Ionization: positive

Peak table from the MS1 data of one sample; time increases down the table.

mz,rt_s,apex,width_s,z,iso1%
335.149,437,8.2e3,3,1,23
301.199,437,4.2e3,3,-,-
477.224,437,4.0e3,7,-,-
383.278,437,3.8e3,11,-,-
564.262,438,2.2e4,11,1,26
104.106,438,1.8e4,6,-,-
354.293,438,7.9e3,8,-,-
526.549,438,8.8e3,5,-,-
582.232,438,6.9e3,12,1,37
586.238,438,3.8e3,3,1,32
125.985,438,3.4e4,11,-,-
751.410,438,1.5e4,3,1,40
570.274,438,7.5e3,3,-,-
493.339,439,2.6e4,2,-,-
494.357,439,1.7e4,4,1,23
514.325,439,1.1e4,4,-,-
340.393,439,8.6e3,3,-,-
508.433,439,8.3e3,3,1,34
460.274,439,4.9e3,5,-,-
790.561,439,4.3e3,11,1,36
554.477,439,7.2e3,3,1,30
245.224,440,3.0e4,3,1,18
355.283,440,2.7e4,3,1,25
374.261,440,8.5e3,3,2,51
319.193,440,7.8e3,3,1,20
189.129,440,7.5e3,3,2,40
570.278,440,7.4e3,14,1,25
423.257,440,5.8e3,4,1,30
459.771,440,4.6e3,3,-,-
439.232,440,3.0e4,3,1,23
746.573,440,5.5e3,3,-,-
339.286,440,5.4e3,16,-,-
456.223,440,5.4e3,4,-,-
752.520,440,4.7e3,15,-,-
536.405,440,1.5e4,4,-,-
206.106,440,5.6e3,4,2,30
393.228,440,4.7e3,3,-,-
399.773,440,4.0e3,3,-,-
182.961,441,4.1e3,17,-,-
733.400,441,4.3e3,3,1,49
400.305,441,3.8e3,7,-,-
282.635,441,1.2e4,5,-,-
344.259,441,6.9e3,4,1,19
702.535,441,6.0e3,4,-,-
528.316,441,5.9e3,6,-,-
326.304,442,1.1e4,4,1,24
142.977,442,7.5e3,6,-,-
143.958,442,7.5e3,12,-,-
185.114,442,6.7e3,16,-,-
383.203,442,4.1e3,7,-,-
261.127,442,6.6e3,4,-,-
186.980,442,4.1e3,11,-,-
215.092,443,5.5e3,19,-,-
658.510,443,6.3e3,3,1,42
437.193,443,4.8e3,5,-,-
167.011,443,3.9e3,11,-,-
311.253,443,4.0e3,6,-,-
140.997,444,1.4e4,22,-,-
217.104,444,7.5e3,12,-,-
461.275,444,3.8e3,7,-,-
493.314,444,2.1e4,3,-,-
428.334,444,5.8e3,11,1,29
361.234,444,1.6e4,17,1,29
184.984,444,9.3e3,11,-,-
518.319,444,8.4e3,2,1,26
337.103,444,5.0e3,21,-,-
472.359,444,4.9e3,26,-,-
751.392,444,4.7e3,2,-,-
735.417,444,2.4e4,3,1,40
225.911,444,7.5e3,18,-,-
614.478,444,7.2e3,3,1,37
166.104,445,4.5e3,20,-,-
138.101,445,3.8e3,20,-,-
399.774,445,3.9e3,3,-,-
494.357,445,1.5e4,4,1,20
229.139,445,5.8e3,26,-,-
730.524,445,4.3e3,3,1,41
308.187,445,3.8e3,3,-,-
570.457,446,7.4e3,3,1,33
516.347,446,3.9e3,3,-,-
515.354,446,4.0e3,26,-,-
234.037,447,7.6e3,4,-,-
560.370,447,2.8e4,3,1,24
526.428,447,7.8e3,3,1,28
443.252,447,4.9e3,11,-,-
717.414,447,1.4e4,3,1,47
259.166,447,1.1e4,3,-,-
725.553,447,1.1e4,3,1,41
215.179,447,1.1e4,3,-,-
269.224,447,1.0e4,3,1,22
247.167,447,9.3e3,4,-,-
115.053,447,9.0e3,3,-,-
752.520,447,8.7e3,2,-,-
768.577,447,8.0e3,3,1,37
546.484,447,6.6e3,16,1,39
452.171,447,6.1e3,5,-,-
382.163,447,5.6e3,4,-,-
727.564,447,5.4e3,3,1,37
467.116,447,5.1e3,4,-,-
201.160,447,4.8e3,4,-,-
219.135,447,4.7e3,4,-,-
227.140,447,4.1e3,2,-,-
241.159,447,4.1e3,2,-,-
205.122,447,3.8e3,4,-,-
810.595,448,3.4e4,3,1,37
383.166,448,1.9e4,4,1,24
735.388,448,1.3e4,2,1,43
723.431,448,1.2e4,3,1,44
269.227,448,1.1e4,3,1,21
389.176,448,1.0e4,3,1,20
520.374,448,1.0e4,3,1,26
828.544,448,1.0e4,3,1,45
802.536,448,9.7e3,3,-,-
128.061,448,9.2e3,3,-,-
540.341,448,7.5e3,3,1,24
273.183,448,7.0e3,2,-,-
437.194,448,6.8e3,3,-,-
175.147,448,6.6e3,3,-,-
287.201,448,6.3e3,3,-,-
233.152,448,6.2e3,3,-,-
131.084,448,6.1e3,3,-,-
207.135,448,5.8e3,3,-,-
757.551,448,5.8e3,3,-,-
161.131,448,5.4e3,3,-,-
145.100,448,5.0e3,3,-,-
834.598,448,4.9e3,3,-,-
441.199,448,4.8e3,5,1,25
129.068,448,4.6e3,3,-,-
201.163,448,4.4e3,2,-,-
163.147,448,4.4e3,2,-,-
205.117,448,4.3e3,3,-,-
558.392,448,4.2e3,3,-,-
117.068,448,4.0e3,3,-,-
850.561,448,3.9e3,3,-,-
293.224,448,3.4e4,3,1,24
502.325,448,1.1e4,5,1,24
828.552,448,9.6e3,3,1,46
435.180,448,9.2e3,5,-,-
427.306,448,6.1e3,5,-,-
766.568,448,5.3e3,3,1,56
471.332,448,4.9e3,32,-,-
778.533,448,4.4e3,3,1,34
835.663,448,4.3e3,4,-,-
424.169,448,3.8e3,3,-,-
218.151,448,3.8e3,6,-,-
584.403,449,7.9e3,3,1,32
522.352,449,4.5e3,4,-,-
562.421,449,1.8e4,4,1,33
261.130,449,6.8e3,6,-,-
504.341,449,4.7e3,6,-,-
679.416,449,9.4e3,3,1,41
491.272,449,7.9e3,3,-,-
564.401,450,5.8e3,4,-,-
256.263,450,2.3e4,4,-,-
443.331,450,5.7e3,1,-,-
142.980,450,4.7e3,4,-,-
445.332,450,3.9e3,18,-,-
241.883,450,9.0e3,2,-,-
310.310,450,8.1e3,6,-,-
151.032,450,7.8e3,2,-,-
77.038,450,4.7e3,1,-,-
149.081,451,5.4e3,18,-,-
744.564,451,5.4e3,16,-,-
709.492,451,4.5e3,35,-,-
229.142,451,6.7e3,4,-,-
428.332,451,5.6e3,13,-,-
359.240,451,4.1e3,17,-,-
355.281,451,4.0e3,4,-,-
399.769,451,3.8e3,7,-,-
133.062,451,4.6e3,30,-,-
280.095,451,4.2e3,21,-,-
378.296,452,6.8e3,5,1,21
381.296,452,4.9e3,4,-,-
352.177,452,1.5e4,2,1,21
311.150,452,1.5e4,2,1,24
406.267,452,5.4e3,6,-,-
219.210,452,1.5e4,3,1,20
255.232,452,6.7e3,2,-,-
334.204,452,6.2e3,3,-,-
318.226,452,5.1e3,3,-,-
357.140,452,4.3e3,3,-,-
484.436,453,3.4e4,3,1,29
735.670,453,1.9e4,3,-,-
742.775,453,1.1e4,1,-,-
796.545,453,8.4e3,1,1,40
714.737,453,2.7e4,2,-,-
368.198,453,2.7e4,2,2,43
377.185,453,1.8e4,3,2,42
753.360,453,9.4e3,2,1,38
529.254,453,8.0e3,3,-,-
360.210,453,7.0e3,2,2,57
755.494,453,4.7e3,3,-,-
455.181,454,3.0e4,3,1,23
159.076,454,2.0e4,3,-,-
473.414,454,1.9e4,2,-,-
325.137,454,8.6e3,3,-,-
378.184,454,7.3e3,3,2,48
703.448,454,4.2e3,3,-,-
721.218,454,2.8e4,2,-,-
377.181,454,1.5e4,3,2,53
